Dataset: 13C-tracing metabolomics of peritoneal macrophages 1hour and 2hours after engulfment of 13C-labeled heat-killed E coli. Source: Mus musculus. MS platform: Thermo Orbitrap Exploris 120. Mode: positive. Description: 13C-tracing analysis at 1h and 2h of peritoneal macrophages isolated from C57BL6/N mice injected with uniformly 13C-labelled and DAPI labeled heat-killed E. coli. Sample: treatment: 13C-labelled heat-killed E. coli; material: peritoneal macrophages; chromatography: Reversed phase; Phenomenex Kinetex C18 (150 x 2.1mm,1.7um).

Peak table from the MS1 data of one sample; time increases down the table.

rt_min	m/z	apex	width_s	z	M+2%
3.72	558.857	1.4e5	2	-	-
3.72	208.891	1.4e5	2	-	-
3.72	468.815	1.4e5	1	-	-
3.72	682.806	1.4e5	2	-	-
3.72	367.991	1.3e5	2	-	-
3.72	389.973	1.3e5	2	-	-
3.72	402.824	1.3e5	2	-	-
3.72	400.827	1.3e5	1	-	-
3.72	750.794	1.1e5	1	-	-
3.72	744.592	1.1e5	4	-	-
3.72	684.803	1.1e5	1	-	-
3.72	833.651	9.6e4	4	1	-
3.72	626.844	9.3e4	2	-	-
3.72	105.954	9.1e4	2	-	-
3.72	148.935	9.1e4	2	-	-
3.72	192.138	9.0e4	2	-	-
3.72	334.837	8.6e4	1	-	-
3.72	471.105	8.4e4	2	-	-
3.72	606.787	8.3e4	1	-	-
3.72	332.840	8.3e4	1	-	-
3.72	604.790	8.2e4	2	-	-
3.72	446.888	8.2e4	2	-	-
3.72	167.118	8.1e4	2	-	-
3.72	808.487	7.7e4	2	-	-
3.72	752.790	7.4e4	1	-	-
3.72	696.650	7.4e4	41	-	-
3.72	310.913	6.6e4	1	-	-
3.72	750.407	6.5e4	2	-	-
3.72	86.097	6.2e4	2	-	-
3.72	770.510	6.0e4	4	3	-
3.72	472.809	4.9e4	1	-	-
3.72	176.143	9.2e5	4	1	-
3.72	118.086	8.4e5	1	-	-
3.72	813.685	6.1e5	4	1	17
3.72	249.915	4.1e5	1	-	-
3.72	413.885	3.9e5	1	-	-
3.72	345.898	3.8e5	1	-	-
3.72	121.966	3.5e5	2	-	-
3.72	277.910	3.3e5	1	-	-
3.72	317.903	3.2e5	1	-	-
3.72	164.143	2.8e5	8	-	-
3.72	229.137	2.7e5	5	-	-
3.72	835.667	2.7e5	2	1	-
3.72	242.925	2.5e5	2	-	-
3.72	481.872	2.3e5	1	-	-
3.72	223.180	2.2e5	1	-	-
3.72	409.272	2.2e5	3	-	-
3.72	202.159	2.0e5	1	-	-
3.72	174.128	1.9e5	4	-	-
3.72	123.964	1.8e5	3	-	-
3.72	746.572	1.5e5	100	1	-
3.72	178.159	1.5e5	1	-	-
3.72	103.956	1.4e5	2	-	-
3.72	850.555	1.2e5	2	-	-
3.72	471.844	1.2e5	1	-	-
3.72	539.831	1.1e5	1	-	-
3.72	171.993	1.1e5	1	-	-
3.72	812.673	1.0e5	4	-	-
3.72	232.897	9.3e4	2	-	-
3.72	108.081	9.1e4	4	-	-
3.72	204.175	8.6e4	1	-	-
3.72	790.560	7.2e4	1	1	-
3.72	457.961	5.9e4	1	-	-
3.73	244.181	1.3e6	1	-	-
3.73	216.150	9.8e5	1	-	-
3.73	242.165	6.9e5	1	-	-
3.73	221.201	6.6e5	1	-	-
3.73	140.068	6.6e5	1	-	-
3.73	270.196	6.1e5	1	-	-
3.73	148.112	3.0e5	2	-	-
3.73	306.893	2.8e5	3	-	-
3.73	162.128	2.7e5	1	-	-
3.73	207.186	2.3e5	1	-	-
3.73	247.217	2.2e5	1	-	-
3.73	273.233	1.9e5	1	-	-
3.73	191.129	9.6e4	2	-	-
3.73	158.096	7.3e4	5	-	-
3.73	533.718	7.0e4	2	-	-
3.73	304.894	1.1e6	1	-	-
3.73	209.946	5.5e5	1	-	-
3.73	238.907	2.2e5	1	-	-
3.73	221.994	2.2e5	3	-	-
3.73	233.201	1.8e5	1	-	-
3.73	192.149	1.1e5	1	-	-
3.74	140.996	1.1e6	1	-	-
3.74	156.990	6.7e5	1	-	-
3.74	357.877	4.1e5	1	-	-
3.74	341.924	2.6e5	5	-	-
3.74	316.850	1.8e5	2	-	-
3.74	132.035	1.2e6	1	-	-
3.74	95.044	5.2e5	3	-	-
3.74	161.969	4.1e5	1	-	-
3.74	189.489	4.1e5	4	-	-
3.74	94.547	3.6e5	3	-	-
3.74	408.773	3.2e5	4	-	-
3.74	119.029	3.1e5	1	-	-
3.74	426.276	1.6e5	2	-	-
3.74	115.964	1.1e6	1	-	-
3.74	407.825	9.7e5	2	-	-
3.74	224.989	4.5e5	5	-	-
